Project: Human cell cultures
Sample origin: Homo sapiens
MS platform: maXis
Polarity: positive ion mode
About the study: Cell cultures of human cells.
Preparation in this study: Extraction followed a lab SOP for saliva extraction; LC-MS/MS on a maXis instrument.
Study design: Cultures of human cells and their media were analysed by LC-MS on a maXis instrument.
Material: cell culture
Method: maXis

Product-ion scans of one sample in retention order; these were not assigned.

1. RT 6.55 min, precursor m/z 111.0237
**Moderate** 106.0127; 100.9197; 90.9809; 104.8765
**Intense** 100.0128; 109.0195; 88.0060; 97.0122; 79.0185; 105.0205

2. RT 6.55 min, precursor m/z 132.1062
**Moderate** 100.0141; 115.9626; 100.9584; 124.9634
**Intense** 132.1026; 86.1017

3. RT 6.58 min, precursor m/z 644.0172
**Intense** 322.8632; 433.8650; 429.3207; 295.2197; 591.5716; 184.0758; 503.2167; 577.7291; 642.2759; 465.2617; 601.7071; 359.1826; 328.9365; 641.4730

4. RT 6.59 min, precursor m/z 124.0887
**Moderate** 123.9621
**Intense** 124.0898

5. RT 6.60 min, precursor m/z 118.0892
**Faint** 100.9368
**Intense** 118.0867

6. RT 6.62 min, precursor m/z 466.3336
**Moderate** 112.0761; 170.9972; 443.9207; 416.7425; 292.1770; 314.3457; 368.3246; 104.1094; 267.2648; 332.8145
**Intense** 466.3303; 294.3072; 352.7991; 295.3250

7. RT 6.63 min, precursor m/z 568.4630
**Moderate** 369.3563; 509.7442; 565.4484; 271.1784; 413.7118; 468.7740; 526.7060; 334.7232; 534.3045; 394.3781
**Intense** 568.4605; 368.3503; 123.1186; 311.2967

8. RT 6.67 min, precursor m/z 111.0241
**Moderate** 83.9974; 101.0684; 79.9943; 109.0900
**Intense** 109.0228; 100.0143; 88.0257; 79.0226; 100.0314; 87.0082; 91.0101; 97.0065

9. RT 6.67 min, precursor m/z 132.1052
**Faint** 123.9132
**Moderate** 86.0956; 92.0046; 113.9675
**Intense** 132.1038

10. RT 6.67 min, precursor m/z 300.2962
**Intense** 283.2625; 141.1659; 236.8999; 234.8962; 260.2160; 280.2461; 133.1030; 258.2499; 258.9093; 262.8947; 268.1279

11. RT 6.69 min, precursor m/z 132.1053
**Moderate** 100.0141; 115.9691; 88.0075; 111.0265; 116.9758; 97.9544; 126.9674
**Intense** 132.1037; 86.0961

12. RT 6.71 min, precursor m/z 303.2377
**Intense** 95.0176; 135.1231; 285.2725; 168.1106; 197.1355; 131.0829; 183.0472; 159.1106; 193.1236; 301.1701; 285.2407; 261.8860; 183.1189; 298.0648

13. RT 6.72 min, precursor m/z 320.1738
**Intense** 314.0266; 240.1032; 241.9927; 309.1602; 258.0157; 300.1536; 254.9564; 274.9886; 274.0032; 318.6575; 109.1010; 125.0039; 316.0231; 307.1604

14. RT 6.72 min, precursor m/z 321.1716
**Moderate** 239.9941; 224.0020; 256.0298; 265.1540; 296.1268; 312.0012
**Intense** 314.0261; 240.0991; 258.0033; 254.9618; 267.2798; 316.0182; 309.1641; 272.9857

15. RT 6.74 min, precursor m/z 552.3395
**Moderate** 550.3950; 258.0067; 524.2664; 300.0143; 536.9958; 223.9970; 216.9391; 521.2787; 273.0130
**Intense** 184.0763; 552.3325; 104.1096; 506.3597; 524.3707

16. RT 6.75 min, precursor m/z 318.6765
**Intense** 314.0276; 274.0288; 258.0050; 307.1549; 184.0279; 184.0722; 296.1258; 240.1046; 273.0012; 256.0198; 140.9932; 299.7303; 266.1265; 99.1184

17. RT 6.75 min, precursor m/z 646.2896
**Moderate** 486.2681; 541.7673; 151.9328; 246.9106; 306.9745; 582.9958; 507.3470; 506.3593
**Intense** 226.0183; 644.0212; 305.9781; 288.9767; 333.6722; 104.1119

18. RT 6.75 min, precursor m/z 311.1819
**Moderate** 225.9900
**Intense** 128.1495; 240.0927; 309.1735; 276.0143; 85.1020; 141.9811; 109.0504; 198.9658; 275.2318; 258.0064; 226.8744

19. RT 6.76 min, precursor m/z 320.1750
**Moderate** 309.1528; 269.9717; 312.0080; 198.9449; 307.1683; 259.0004
**Intense** 314.0327; 272.9840; 240.0982; 267.2653; 256.0280; 104.1102; 284.0255; 296.1252

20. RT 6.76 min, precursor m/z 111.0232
**Moderate** 100.5104; 108.5206; 99.3957
**Intense** 99.5149; 109.5179

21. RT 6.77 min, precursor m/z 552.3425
**Moderate** 550.3884; 185.0736; 223.0677; 330.9616; 282.0000; 181.0613; 240.9998; 528.9905; 104.1076; 127.0085; 524.2579; 340.1483
**Intense** 184.0726; 527.9932

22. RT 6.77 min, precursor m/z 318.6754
**Intense** 314.0297; 316.0217; 316.9549; 95.0841; 206.8861; 294.8927; 91.0573; 274.9925; 195.0701; 272.0595; 309.1537; 272.9912; 273.0095; 184.0724

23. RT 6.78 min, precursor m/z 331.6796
**Intense** 184.0857; 286.0133; 274.9758; 278.0098; 204.9375; 215.0161; 308.1527; 303.1823; 313.8582; 149.0628; 310.1635; 311.0360; 255.0043; 223.1007

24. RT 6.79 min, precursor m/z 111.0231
**Moderate** 109.5208; 97.0073; 99.5137
**Intense** 108.5194; 100.5154; 88.0058; 81.5208; 90.5244

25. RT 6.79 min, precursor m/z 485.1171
**Moderate** 483.2268; 443.0296; 230.8265; 201.1607; 426.0945; 231.1803; 427.9804; 181.0566; 359.1992; 424.7285; 103.9809; 173.0234; 349.0340
**Intense** 485.1131

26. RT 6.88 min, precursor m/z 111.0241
**Intense** 97.0115; 88.0050; 109.0208; 79.0196

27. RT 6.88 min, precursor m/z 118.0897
**Moderate** 112.9673
**Intense** 118.0883

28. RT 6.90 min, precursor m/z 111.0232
**Intense** 109.0208; 89.0026; 100.0134; 98.0178; 107.0149; 91.0279; 88.0033; 97.0291

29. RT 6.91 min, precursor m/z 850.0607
**Moderate** 676.9814; 850.0540; 808.0689; 419.6767; 186.0602; 305.9708; 581.9935; 227.0020; 175.9898; 197.0805; 351.7686; 319.9443; 335.9564
**Intense** 808.0005

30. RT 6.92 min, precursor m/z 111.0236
**Moderate** 101.8513
**Intense** 97.0115; 100.0159; 109.0216; 101.0155; 106.0189; 91.0922; 87.0048

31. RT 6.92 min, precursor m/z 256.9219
**Moderate** 107.0862; 179.1014; 109.1008; 232.8658; 237.2285
**Intense** 233.8983; 215.8894; 251.9085; 234.8955; 163.1517; 228.8964; 85.1041; 101.0602; 143.1120

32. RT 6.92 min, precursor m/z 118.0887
**Moderate** 118.1215
**Intense** 118.0880

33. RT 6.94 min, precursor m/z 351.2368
**Moderate** 229.9283; 189.9626; 163.0069; 213.0370; 160.0473; 326.1648; 267.7874; 187.0256; 200.8512; 311.1443; 334.2751; 349.2820; 331.3134
**Intense** 351.2326

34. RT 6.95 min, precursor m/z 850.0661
**Moderate** 808.9972; 431.2678; 678.9902; 454.6734; 520.8753; 431.9402; 315.1978; 451.9529; 319.9416; 128.8685; 491.9359; 691.9437
**Intense** 807.9980; 850.0554

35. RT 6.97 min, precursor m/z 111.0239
**Moderate** 109.0175
**Intense** 88.0067; 100.0093

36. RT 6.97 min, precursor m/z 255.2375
**Moderate** 129.0927; 95.0175; 210.8886; 203.0243; 172.1649; 189.8787; 251.9098; 97.1013; 199.0874
**Intense** 233.8998; 238.2245; 141.9791; 249.9133; 235.0020

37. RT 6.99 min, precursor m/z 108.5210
**Moderate** 98.5148; 100.5085; 99.5133; 94.9477; 100.0532; 101.6497; 94.4404
**Intense** 98.0149; 108.5202

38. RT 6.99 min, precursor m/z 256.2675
**Faint** 174.8731
**Moderate** 251.9130; 219.2104; 215.8893; 233.8928; 237.2165; 83.0834; 238.2248; 95.0512; 233.1412; 199.1739; 220.8842; 83.0471
**Intense** 256.2653

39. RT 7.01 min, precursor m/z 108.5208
**Faint** 90.5102; 98.8447; 99.5601
**Moderate** 88.0216; 101.5809; 99.1504
**Intense** 98.0144; 99.5169; 108.5231

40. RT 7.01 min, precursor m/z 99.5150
**Moderate** 91.5041
**Intense** 99.5147; 97.5236; 97.0181

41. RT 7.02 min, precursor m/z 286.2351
**Moderate** 271.2030; 158.1084; 200.1476; 171.1186; 235.8940; 121.1003; 199.1503; 187.1504; 92.0623; 183.1187; 261.8974
**Intense** 255.2099; 286.2321; 148.0874

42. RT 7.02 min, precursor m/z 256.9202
**Moderate** 157.0946; 239.2342; 255.2122; 185.8837; 174.8646; 214.1312
**Intense** 233.8981; 210.8868; 235.8941; 229.9044; 125.1289; 215.8921; 83.0880; 139.1115

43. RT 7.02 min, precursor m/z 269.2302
**Intense** 107.0910; 199.1456; 109.1065; 189.1607; 145.0995; 115.0802; 93.0718; 95.0875; 175.1470; 96.0898; 119.0843; 252.9769; 121.1043; 195.1331

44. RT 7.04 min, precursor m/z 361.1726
**Intense** 223.0273; 211.0307; 205.0199; 225.0373; 181.0186; 217.0406; 205.0530; 185.0115; 229.0338; 156.9814; 335.8522; 265.0653; 207.0644; 263.0594

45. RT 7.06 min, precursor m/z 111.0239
**Moderate** 95.0084
**Intense** 91.0114; 98.0085; 102.9553; 92.9449; 98.9594

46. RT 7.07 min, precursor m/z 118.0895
**Moderate** 114.9820
**Intense** 118.0885

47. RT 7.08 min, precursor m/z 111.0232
**Moderate** 98.0147; 87.0063; 106.0059; 83.9979; 97.0270; 88.0054; 91.0100; 99.8533; 98.8931; 100.9106; 98.1316
**Intense** 100.0148; 109.0199; 97.0112

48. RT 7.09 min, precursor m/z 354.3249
**Moderate** 77.0107; 309.1393; 117.9583; 108.0528; 332.3011; 293.0521; 204.0967; 161.9731; 99.0619; 313.2875; 349.3008; 251.0893
**Intense** 354.3198; 331.3029

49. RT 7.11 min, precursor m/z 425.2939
**Moderate** 422.7200; 198.0506; 389.7963; 337.1342; 324.3182; 278.1114; 255.8725; 423.3167; 233.1565; 391.1679; 384.9983; 388.1873
**Intense** 425.2933; 115.0342

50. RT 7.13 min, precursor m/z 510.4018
**Moderate** 508.3494; 256.8426; 240.1607; 166.0626; 212.9407; 508.3916; 467.6891; 237.0497; 465.3713; 284.0165; 186.9994; 383.9442
**Intense** 104.1108; 184.0754

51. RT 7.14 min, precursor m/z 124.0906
**Moderate** 107.9490; 121.9553
**Intense** 124.0867

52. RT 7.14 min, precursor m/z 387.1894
**Intense** 215.0296; 202.0291; 261.0715; 291.0927; 196.0448; 174.9956; 239.0628; 320.1159; 207.9872; 213.0018; 167.0023; 247.0923; 309.0282; 201.0247

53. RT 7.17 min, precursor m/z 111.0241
**Moderate** 98.9651
**Intense** 100.0133; 109.0204; 98.0108; 106.0128; 91.0093; 82.0257; 87.0067; 89.0009; 99.0135

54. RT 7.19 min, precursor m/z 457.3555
**Faint** 436.9370
**Moderate** 165.0941; 382.7602; 301.1362; 434.7126; 417.9893; 444.7209; 383.7650; 420.2719; 445.2645; 419.8288; 435.9039
**Intense** 457.3563

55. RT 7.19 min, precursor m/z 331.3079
**Intense** 295.2877; 269.9921; 118.9556; 217.2131; 135.0913; 314.2557; 197.1330; 246.9822

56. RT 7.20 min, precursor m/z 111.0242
**Faint** 88.0018
**Moderate** 107.0145
**Intense** 97.0112; 100.0137; 89.0050; 108.8987; 109.0215

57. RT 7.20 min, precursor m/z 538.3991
**Moderate** 237.1310; 355.3112; 283.2931; 240.0958; 346.8148; 381.3554; 240.1198; 473.8153; 492.1253; 325.1586; 521.3547; 413.1905; 494.0181
**Intense** 184.0732

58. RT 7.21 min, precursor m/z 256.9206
**Faint** 252.1975
**Moderate** 115.9704; 255.2510; 171.1221; 211.8954; 234.8954
**Intense** 251.9085; 233.8993; 215.8880; 233.9375; 255.1521; 217.8779; 179.0980; 245.7402

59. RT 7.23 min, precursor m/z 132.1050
**Faint** 99.9092
**Moderate** 120.0236; 111.0224
**Intense** 132.1011; 86.0975

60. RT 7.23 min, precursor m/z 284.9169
**Moderate** 199.0949; 234.9024; 263.8846; 148.9646; 267.2162; 233.8982; 243.8971; 202.8718; 283.2099; 262.9341; 279.8973; 245.8903
**Intense** 261.8899; 215.8889
